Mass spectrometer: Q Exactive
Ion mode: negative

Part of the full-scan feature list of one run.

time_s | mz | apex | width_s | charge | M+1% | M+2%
361 | 152.981 | 4.2e4 | 6 | - | - | -
363 | 222.034 | 4.4e5 | 45 | - | - | -
363 | 218.031 | 3.5e5 | 28 | - | - | -
363 | 599.021 | 2.4e5 | 4 | - | - | -
363 | 191.029 | 2.4e5 | 21 | - | - | -
363 | 129.058 | 2.0e5 | 16 | - | - | -
363 | 210.034 | 1.9e5 | 30 | - | - | -
363 | 426.071 | 1.5e5 | 4 | - | - | -
363 | 207.015 | 1.5e5 | 52 | - | - | -
363 | 191.089 | 1.4e5 | 19 | - | - | -
363 | 422.060 | 1.3e5 | 20 | - | - | -
363 | 178.044 | 1.3e5 | 99 | - | - | -
363 | 214.120 | 1.1e5 | 22 | - | - | -
363 | 181.012 | 1.0e5 | 31 | - | - | -
363 | 194.992 | 7.9e4 | 7 | - | - | -
363 | 173.069 | 7.3e4 | 24 | - | - | -
363 | 420.072 | 6.3e4 | 19 | - | - | -
363 | 352.025 | 5.2e4 | 12 | - | - | -
363 | 228.052 | 5.0e4 | 9 | - | - | -
363 | 425.039 | 4.9e4 | 7 | - | - | -
363 | 409.067 | 4.8e4 | 6 | - | - | -
363 | 322.068 | 4.8e4 | 4 | - | - | -
363 | 484.095 | 4.6e4 | 22 | - | - | -
363 | 281.249 | 4.5e4 | 13 | - | - | -
363 | 272.041 | 4.4e4 | 6 | - | - | -
363 | 99.035 | 4.4e4 | 13 | - | - | -
363 | 396.068 | 4.3e4 | 6 | - | - | -
363 | 113.020 | 4.3e4 | 7 | - | - | -
363 | 459.059 | 4.2e4 | 4 | - | - | -
363 | 556.081 | 4.1e4 | 4 | - | - | -
363 | 430.085 | 4.1e4 | 10 | - | - | -
364 | 555.067 | 6.3e4 | 27 | - | - | -
364 | 274.057 | 4.1e4 | 4 | - | - | -
364 | 395.048 | 5.1e5 | 42 | 1 | 15 | -
364 | 148.044 | 3.7e5 | 25 | - | - | -
364 | 191.012 | 2.5e5 | 22 | - | - | -
364 | 129.024 | 2.5e5 | 28 | - | - | -
364 | 218.104 | 1.3e5 | 16 | - | - | -
364 | 387.019 | 1.3e5 | 18 | - | - | -
364 | 103.023 | 1.1e5 | 25 | - | - | -
364 | 173.002 | 1.0e5 | 10 | - | - | -
364 | 405.030 | 1.0e5 | 46 | - | - | -
364 | 191.032 | 9.8e4 | 15 | - | - | -
364 | 145.003 | 9.7e4 | 30 | - | - | -
364 | 335.027 | 8.8e4 | 42 | - | - | -
364 | 303.036 | 8.1e4 | 23 | - | - | -
364 | 210.983 | 7.1e4 | 6 | - | - | -
364 | 346.541 | 6.0e4 | 4 | - | - | -
364 | 250.987 | 5.7e4 | 3 | - | - | -
364 | 402.109 | 5.6e4 | 15 | - | - | -
364 | 337.059 | 5.2e4 | 7 | - | - | -
364 | 163.080 | 5.1e4 | 9 | - | - | -
364 | 372.039 | 4.1e4 | 6 | - | - | -
366 | 154.058 | 5.2e5 | 27 | - | - | -
366 | 415.063 | 2.4e5 | 38 | - | - | -
366 | 201.088 | 1.7e5 | 15 | - | - | -
366 | 128.980 | 1.6e5 | 10 | - | - | -
366 | 125.901 | 1.0e5 | 6 | - | - | -
366 | 149.034 | 8.5e4 | 24 | - | - | -
366 | 204.086 | 7.0e4 | 24 | - | - | -
366 | 437.039 | 6.6e4 | 52 | - | - | -
366 | 127.999 | 6.5e4 | 9 | - | - | -
366 | 172.950 | 6.3e4 | 10 | - | - | -
366 | 432.072 | 5.1e4 | 24 | - | - | -
366 | 354.961 | 4.8e4 | 10 | - | - | -
366 | 239.141 | 4.7e4 | 4 | - | - | -
367 | 391.054 | 8.5e4 | 11 | - | - | -
367 | 403.063 | 7.4e4 | 24 | - | - | -
367 | 159.030 | 7.0e4 | 7 | - | - | -
367 | 169.099 | 6.0e4 | 73 | - | - | -
369 | 479.069 | 9.6e4 | 34 | - | - | -
369 | 118.999 | 9.1e4 | 39 | - | - | -
369 | 100.987 | 4.4e4 | 12 | - | - | -
370 | 232.047 | 8.1e4 | 5 | - | - | -
370 | 129.026 | 7.0e4 | 15 | - | - | -
370 | 177.037 | 4.3e4 | 10 | - | - | -
370 | 396.069 | 4.3e4 | 7 | - | - | -
371 | 439.055 | 8.2e4 | 22 | - | - | -
372 | 425.004 | 5.3e5 | 3 | - | - | -
372 | 617.033 | 4.2e5 | 6 | - | - | -
372 | 426.071 | 3.5e5 | 3 | 1 | 12 | -
372 | 407.028 | 2.8e5 | 3 | - | - | -
372 | 289.038 | 2.7e5 | 13 | 1 | 12 | -
372 | 423.059 | 2.7e5 | 4 | - | - | -
372 | 380.053 | 2.5e5 | 43 | - | - | -
372 | 426.057 | 2.1e5 | 3 | - | - | -
372 | 292.068 | 1.8e5 | 4 | - | - | -
372 | 375.039 | 1.8e5 | 3 | - | - | -
372 | 443.014 | 1.6e5 | 4 | - | - | -
372 | 378.038 | 1.6e5 | 4 | - | - | -
372 | 320.062 | 1.5e5 | 6 | - | - | -
372 | 397.044 | 1.4e5 | 3 | - | - | -
372 | 176.029 | 1.3e5 | 36 | - | - | -
372 | 304.068 | 1.3e5 | 7 | 1 | 29 | -
372 | 274.057 | 1.2e5 | 4 | - | - | -
372 | 250.057 | 1.2e5 | 12 | - | - | -
372 | 394.068 | 1.1e5 | 3 | - | - | -
372 | 441.071 | 1.0e5 | 3 | - | - | -
372 | 302.052 | 9.4e4 | 3 | - | - | -
372 | 425.075 | 8.9e4 | 5 | - | - | -
372 | 244.047 | 8.9e4 | 3 | - | - | -
372 | 347.044 | 8.3e4 | 9 | - | - | -
372 | 288.042 | 7.7e4 | 9 | - | - | -
372 | 172.958 | 7.6e4 | 10 | - | - | -
372 | 406.993 | 6.1e4 | 4 | - | - | -
372 | 233.042 | 6.0e4 | 6 | - | - | -
372 | 571.026 | 5.5e4 | 4 | - | - | -
372 | 502.980 | 5.3e4 | 4 | - | - | -
372 | 192.040 | 4.9e4 | 10 | - | - | -
372 | 374.055 | 4.8e4 | 4 | - | - | -
372 | 385.064 | 4.4e4 | 6 | - | - | -
373 | 435.040 | 1.2e5 | 87 | - | - | -
373 | 87.045 | 7.9e4 | 37 | - | - | -
373 | 130.051 | 7.1e4 | 9 | - | - | -
373 | 383.068 | 5.4e4 | 18 | - | - | -
373 | 84.017 | 4.8e4 | 9 | - | - | -
374 | 397.009 | 6.9e4 | 49 | - | - | -
375 | 191.011 | 1.6e5 | 9 | - | - | -
375 | 189.041 | 5.5e4 | 19 | - | - | -
375 | 459.026 | 4.7e4 | 7 | - | - | -
376 | 163.018 | 8.0e4 | 19 | - | - | -
376 | 76.970 | 5.7e4 | 6 | - | - | -
378 | 382.053 | 1.1e5 | 48 | - | - | -
378 | 127.999 | 5.9e4 | 16 | - | - | -
378 | 143.035 | 4.3e4 | 39 | - | - | -
378 | 152.981 | 4.1e4 | 7 | - | - | -
379 | 683.115 | 7.0e4 | 25 | - | - | -
379 | 194.989 | 4.5e4 | 6 | - | - | -
380 | 599.021 | 1.8e5 | 7 | - | - | -
381 | 423.040 | 7.2e4 | 57 | - | - | -
381 | 377.035 | 5.0e4 | 33 | - | - | -
381 | 109.041 | 4.9e4 | 13 | - | - | -
381 | 231.051 | 4.4e4 | 3 | - | - | -
381 | 141.031 | 4.4e4 | 9 | - | - | -
382 | 162.969 | 6.1e4 | 25 | - | - | -
382 | 363.057 | 5.7e4 | 20 | - | - | -
382 | 494.970 | 4.8e4 | 16 | - | - | -
384 | 206.067 | 6.1e4 | 47 | - | - | -
384 | 390.983 | 5.0e4 | 45 | - | - | -
384 | 185.082 | 4.3e4 | 15 | - | - | -
385 | 101.061 | 9.0e4 | 106 | - | - | -
385 | 129.092 | 7.7e4 | 62 | - | - | -
385 | 255.013 | 7.0e4 | 16 | - | - | -
385 | 171.030 | 6.7e4 | 15 | - | - | -
385 | 233.043 | 4.4e4 | 8 | - | - | -
385 | 247.046 | 4.1e4 | 14 | - | - | -
387 | 163.019 | 9.2e4 | 21 | - | - | -
387 | 100.986 | 5.1e4 | 33 | - | - | -
387 | 171.067 | 4.6e4 | 27 | - | - | -
388 | 599.021 | 1.2e5 | 9 | - | - | -
388 | 191.012 | 1.1e5 | 30 | - | - | -
388 | 129.059 | 7.7e4 | 12 | - | - | -
388 | 163.080 | 7.0e4 | 21 | - | - | -
388 | 391.054 | 5.6e4 | 24 | - | - | -
388 | 161.046 | 4.5e4 | 6 | - | - | -
388 | 145.061 | 4.1e4 | 18 | - | - | -
390 | 157.051 | 5.6e4 | 11 | - | - | -
390 | 332.063 | 5.5e4 | 8 | - | - | -
390 | 304.068 | 5.4e4 | 6 | - | - | -
390 | 96.009 | 5.3e4 | 32 | - | - | -
390 | 577.086 | 4.5e4 | 36 | - | - | -
391 | 137.025 | 4.7e4 | 62 | - | - | -
393 | 191.012 | 1.4e5 | 20 | - | - | -
393 | 163.018 | 9.9e4 | 12 | - | - | -
393 | 171.103 | 8.5e4 | 104 | - | - | -
393 | 379.059 | 7.8e4 | 46 | - | - | -
393 | 190.951 | 7.5e4 | 27 | - | - | -
393 | 143.072 | 6.9e4 | 65 | - | - | -
393 | 159.015 | 5.2e4 | 36 | - | - | -
393 | 185.112 | 4.3e4 | 11 | - | - | -
393 | 409.066 | 4.1e4 | 15 | - | - | -
393 | 238.979 | 4.1e4 | 6 | - | - | -
394 | 189.022 | 5.7e4 | 8 | - | - | -
394 | 88.012 | 4.4e4 | 17 | - | - | -
394 | 109.041 | 4.1e4 | 9 | - | - | -
396 | 362.054 | 3.9e5 | 60 | - | - | -
396 | 334.059 | 1.6e5 | 28 | - | - | -
396 | 291.053 | 1.5e5 | 24 | - | - | -
396 | 361.058 | 1.1e5 | 40 | - | - | -
396 | 129.015 | 9.1e4 | 12 | - | - | -
396 | 394.054 | 5.9e4 | 18 | - | - | -
396 | 305.033 | 5.2e4 | 6 | - | - | -
396 | 509.079 | 5.1e4 | 18 | - | - | -
396 | 141.031 | 4.4e4 | 8 | - | - | -
396 | 130.993 | 4.3e4 | 20 | - | - | -
397 | 128.981 | 7.5e4 | 27 | - | - | -
397 | 162.970 | 6.3e4 | 47 | - | - | -
399 | 221.067 | 4.6e4 | 11 | - | - | -
400 | 591.064 | 6.2e4 | 42 | - | - | -
400 | 150.049 | 5.4e4 | 23 | - | - | -
400 | 112.999 | 5.4e4 | 50 | - | - | -
400 | 189.041 | 4.1e4 | 11 | - | - | -
402 | 367.053 | 4.3e5 | 18 | 1 | 16 | -
402 | 393.049 | 3.6e5 | 23 | - | - | -
402 | 380.065 | 3.4e5 | 36 | 1 | 15 | -
402 | 351.038 | 2.9e5 | 20 | - | - | -
402 | 261.043 | 2.8e5 | 6 | - | - | -
402 | 306.052 | 1.5e5 | 35 | 1 | 14 | 49
402 | 317.033 | 1.5e5 | 48 | - | - | -
402 | 465.051 | 1.4e5 | 19 | 1 | 22 | -
402 | 443.069 | 1.1e5 | 14 | 1 | 20 | -
402 | 129.015 | 9.3e4 | 26 | - | - | -
402 | 191.013 | 8.9e4 | 14 | - | - | -
402 | 147.947 | 8.7e4 | 73 | - | - | -
402 | 260.046 | 8.0e4 | 3 | - | - | -
402 | 369.015 | 7.7e4 | 21 | - | - | -
402 | 125.900 | 7.2e4 | 30 | - | - | -
402 | 310.050 | 6.4e4 | 48 | - | - | -
402 | 350.043 | 5.8e4 | 27 | - | - | -
402 | 333.063 | 5.8e4 | 26 | - | - | -
402 | 174.041 | 5.7e4 | 15 | - | - | -
402 | 266.999 | 5.5e4 | 57 | - | - | -
402 | 194.989 | 5.0e4 | 30 | - | - | -
402 | 777.102 | 4.9e4 | 36 | - | - | -
402 | 156.031 | 4.7e4 | 29 | - | - | -
402 | 223.035 | 4.6e4 | 11 | - | - | -
403 | 453.051 | 6.7e4 | 18 | - | - | -
403 | 152.981 | 5.5e4 | 27 | - | - | -
403 | 679.064 | 4.5e4 | 12 | - | - | -
405 | 363.057 | 4.6e4 | 24 | - | - | -
406 | 809.129 | 9.7e4 | 33 | - | - | -
406 | 407.046 | 8.3e4 | 29 | - | - | -
406 | 621.077 | 7.0e4 | 24 | - | - | -
408 | 199.023 | 5.2e4 | 20 | - | - | -
408 | 841.157 | 4.9e4 | 15 | - | - | -
409 | 163.017 | 7.3e4 | 14 | - | - | -
409 | 808.131 | 5.0e4 | 14 | - | - | -
411 | 306.064 | 2.8e5 | 15 | - | - | -
411 | 129.059 | 5.0e4 | 20 | - | - | -
411 | 162.041 | 5.0e4 | 38 | - | - | -
411 | 191.090 | 4.9e4 | 18 | - | - | -
411 | 83.025 | 4.4e4 | 36 | - | - | -
412 | 134.046 | 2.1e5 | 15 | - | - | -
412 | 191.029 | 7.3e4 | 14 | - | - | -
412 | 209.067 | 6.7e4 | 72 | - | - | -
412 | 87.045 | 5.0e4 | 31 | - | - | -
414 | 623.093 | 9.2e4 | 27 | - | - | -
414 | 352.070 | 6.8e4 | 19 | - | - | -
414 | 377.035 | 4.6e4 | 21 | - | - | -
414 | 109.041 | 4.2e4 | 15 | - | - | -
414 | 641.102 | 4.1e4 | 32 | - | - | -
415 | 357.057 | 1.5e5 | 24 | - | - | -
415 | 163.018 | 8.9e4 | 26 | - | - | -
415 | 274.057 | 8.7e4 | 7 | - | - | -
415 | 332.063 | 7.2e4 | 9 | - | - | -
415 | 181.012 | 6.7e4 | 24 | - | - | -
415 | 255.019 | 5.1e4 | 39 | - | - | -
415 | 315.034 | 4.8e4 | 20 | - | - | -
415 | 255.000 | 4.2e4 | 21 | - | - | -
415 | 102.028 | 4.2e4 | 29 | - | - | -
417 | 373.064 | 1.8e5 | 24 | 1 | 15 | -
417 | 191.012 | 6.7e4 | 11 | - | - | -
417 | 163.080 | 6.7e4 | 14 | - | - | -
417 | 172.958 | 5.2e4 | 32 | - | - | -
417 | 125.900 | 4.4e4 | 12 | - | - | -
418 | 309.047 | 5.0e5 | 57 | - | - | -
418 | 141.017 | 1.8e5 | 35 | - | - | -
418 | 390.073 | 1.6e5 | 35 | - | - | -
418 | 157.087 | 8.3e4 | 60 | - | - | -
418 | 292.032 | 8.0e4 | 21 | - | - | -
418 | 117.075 | 6.1e4 | 19 | - | - | -
418 | 191.013 | 5.7e4 | 6 | - | - | -
420 | 343.053 | 2.1e5 | 28 | - | - | -
421 | 459.057 | 5.1e4 | 36 | - | - | -
423 | 377.035 | 4.4e4 | 9 | - | - | -
424 | 201.026 | 4.5e5 | 31 | 1 | 16 | 16
424 | 307.068 | 2.0e5 | 20 | 1 | 12 | -
424 | 354.069 | 1.1e5 | 23 | - | - | -
424 | 499.095 | 7.0e4 | 16 | - | - | -
424 | 325.042 | 6.3e4 | 33 | - | - | -
424 | 121.082 | 5.9e4 | 20 | - | - | -
424 | 149.945 | 5.3e4 | 36 | - | - | -
424 | 218.080 | 4.5e4 | 15 | - | - | -
426 | 302.052 | 1.1e5 | 16 | 1 | 17 | -
426 | 551.106 | 8.7e4 | 15 | 1 | 26 | -
426 | 174.993 | 6.5e4 | 24 | - | - | -
427 | 338.074 | 3.2e5 | 10 | 1 | 12 | -
427 | 72.993 | 1.9e5 | 39 | - | - | -
427 | 276.034 | 1.6e5 | 19 | 2 | 31 | -
427 | 933.166 | 1.1e5 | 15 | - | - | -
427 | 234.976 | 6.8e4 | 19 | - | - | -
427 | 191.010 | 6.2e4 | 9 | - | - | -
427 | 187.073 | 6.0e4 | 13 | - | - | -
427 | 887.161 | 5.9e4 | 12 | - | - | -
427 | 915.154 | 5.6e4 | 9 | - | - | -
427 | 518.083 | 5.2e4 | 9 | - | - | -
427 | 232.047 | 5.2e4 | 4 | - | - | -
427 | 290.089 | 5.1e4 | 13 | - | - | -
427 | 932.170 | 4.8e4 | 9 | - | - | -
427 | 119.067 | 4.4e4 | 6 | - | - | -
429 | 435.095 | 7.7e4 | 14 | - | - | -
429 | 378.058 | 4.0e5 | 74 | - | - | -
429 | 320.063 | 2.2e5 | 15 | - | - | -
429 | 457.091 | 2.1e5 | 17 | - | - | -
429 | 236.005 | 2.0e5 | 48 | - | - | -
429 | 293.052 | 2.0e5 | 21 | - | - | -
429 | 436.092 | 1.8e5 | 15 | - | - | -
429 | 379.053 | 1.8e5 | 12 | - | - | -
429 | 247.027 | 1.7e5 | 10 | - | - | -
429 | 231.052 | 1.7e5 | 19 | - | - | -
429 | 855.136 | 1.7e5 | 18 | 1 | 32 | -
429 | 134.050 | 1.7e5 | 18 | - | - | -
429 | 339.058 | 1.5e5 | 10 | - | - | -
429 | 323.027 | 1.3e5 | 18 | - | - | -
429 | 481.101 | 1.1e5 | 15 | - | - | -
429 | 186.017 | 1.1e5 | 13 | - | - | -
429 | 415.074 | 9.4e4 | 15 | - | - | -
429 | 259.058 | 8.2e4 | 27 | - | - | -
429 | 854.140 | 7.4e4 | 10 | - | - | -
429 | 318.065 | 6.7e4 | 14 | - | - | -
429 | 891.206 | 6.2e4 | 7 | - | - | -
429 | 406.068 | 6.1e4 | 12 | - | - | -
429 | 191.029 | 5.2e4 | 12 | - | - | -
429 | 969.238 | 5.0e4 | 9 | - | - | -
429 | 837.125 | 4.5e4 | 9 | - | - | -
429 | 347.079 | 4.1e4 | 12 | - | - | -
430 | 519.080 | 1.4e5 | 16 | - | - | -
430 | 381.086 | 8.3e4 | 19 | - | - | -
430 | 361.042 | 5.8e4 | 9 | - | - | -
430 | 125.025 | 5.3e4 | 16 | - | - | -
430 | 253.032 | 4.2e4 | 12 | - | - | -
431 | 436.079 | 3.1e5 | 25 | - | - | -
431 | 453.105 | 2.3e5 | 18 | - | - | -
431 | 341.037 | 1.7e5 | 18 | - | - | -
431 | 269.078 | 8.6e4 | 15 | - | - | -
431 | 259.130 | 8.1e4 | 21 | - | - | -
431 | 669.097 | 7.8e4 | 21 | - | - | -
431 | 335.080 | 7.5e4 | 18 | - | - | -
431 | 491.086 | 7.5e4 | 18 | - | - | -
432 | 119.035 | 4.5e5 | 39 | - | - | -
432 | 367.070 | 1.3e5 | 18 | - | - | -
432 | 305.069 | 1.0e5 | 18 | - | - | -
432 | 171.067 | 9.9e4 | 25 | - | - | -
432 | 256.047 | 6.1e4 | 18 | - | - | -
432 | 124.004 | 5.0e4 | 16 | - | - | -
433 | 223.046 | 3.2e5 | 15 | - | - | -
433 | 127.004 | 2.9e5 | 37 | - | - | -
433 | 407.065 | 2.8e5 | 19 | - | - | -
433 | 207.052 | 2.8e5 | 72 | - | - | -
433 | 157.026 | 2.2e5 | 16 | - | - | -
433 | 348.075 | 1.2e5 | 17 | - | - | -
433 | 251.078 | 7.2e4 | 18 | - | - | -
433 | 275.061 | 6.8e4 | 15 | - | - | -
433 | 249.062 | 6.1e4 | 25 | - | - | -
433 | 263.041 | 6.1e4 | 22 | - | - | -
433 | 156.002 | 5.5e4 | 18 | - | - | -
433 | 283.058 | 4.7e4 | 9 | - | - | -
433 | 237.062 | 4.2e4 | 19 | - | - | -
435 | 169.015 | 3.8e5 | 18 | - | - | -
435 | 158.023 | 3.2e5 | 16 | - | - | -
435 | 142.015 | 2.8e5 | 19 | - | - | -
435 | 245.031 | 2.1e5 | 22 | - | - | -
435 | 143.035 | 1.4e5 | 19 | - | - | -
435 | 114.033 | 1.2e5 | 16 | - | - | -
435 | 173.046 | 1.1e5 | 18 | - | - | -
435 | 129.014 | 9.0e4 | 19 | - | - | -
435 | 260.041 | 6.8e4 | 17 | - | - | -
435 | 333.028 | 6.8e4 | 18 | - | - | -
435 | 128.983 | 6.2e4 | 13 | - | - | -
435 | 345.064 | 5.7e4 | 9 | - | - | -
435 | 323.080 | 5.3e4 | 12 | - | - | -
435 | 449.106 | 4.7e4 | 16 | - | - | -
435 | 369.014 | 4.3e4 | 10 | - | - | -
435 | 148.044 | 4.3e4 | 6 | - | - | -
436 | 368.048 | 6.3e4 | 26 | - | - | -
436 | 284.032 | 4.7e4 | 15 | - | - | -
436 | 274.057 | 4.9e5 | 17 | - | - | -
436 | 71.014 | 3.7e5 | 19 | - | - | -
436 | 393.085 | 3.1e5 | 24 | - | - | -
436 | 189.041 | 2.2e5 | 19 | - | - | -
436 | 367.053 | 1.9e5 | 13 | - | - | -
436 | 113.036 | 1.9e5 | 27 | - | - | -
436 | 270.102 | 1.9e5 | 75 | - | - | -
436 | 172.958 | 1.5e5 | 6 | - | - | -
436 | 319.049 | 1.3e5 | 19 | - | - | -
436 | 173.029 | 1.2e5 | 16 | - | - | -
436 | 389.054 | 1.1e5 | 22 | - | - | -
436 | 375.039 | 1.1e5 | 10 | - | - | -
436 | 191.011 | 1.1e5 | 9 | - | - | -
436 | 332.063 | 7.9e4 | 4 | - | - | -
436 | 161.046 | 7.7e4 | 58 | - | - | -
436 | 363.075 | 6.9e4 | 9 | - | - | -
436 | 333.047 | 6.6e4 | 15 | - | - | -
436 | 157.015 | 6.5e4 | 22 | - | - | -
436 | 125.900 | 5.7e4 | 7 | - | - | -
436 | 376.070 | 5.2e4 | 4 | - | - | -
436 | 483.117 | 5.2e4 | 6 | - | - | -
436 | 391.054 | 5.1e4 | 16 | - | - | -
436 | 421.044 | 5.1e4 | 10 | - | - | -
436 | 330.065 | 5.0e4 | 19 | - | - | -
436 | 244.047 | 4.5e4 | 25 | - | - | -
437 | 247.046 | 2.9e5 | 19 | 1 | 12 | -
437 | 394.069 | 1.7e5 | 28 | - | - | -
437 | 403.071 | 7.4e4 | 17 | - | - | -
437 | 275.022 | 6.0e4 | 12 | - | - | -
438 | 116.035 | 2.2e5 | 24 | - | - | -
438 | 441.070 | 1.8e5 | 21 | 1 | 21 | -
438 | 321.064 | 1.8e5 | 21 | - | - | -
438 | 365.054 | 1.3e5 | 17 | 1 | 19 | -
438 | 346.060 | 1.2e5 | 15 | 1 | 26 | -
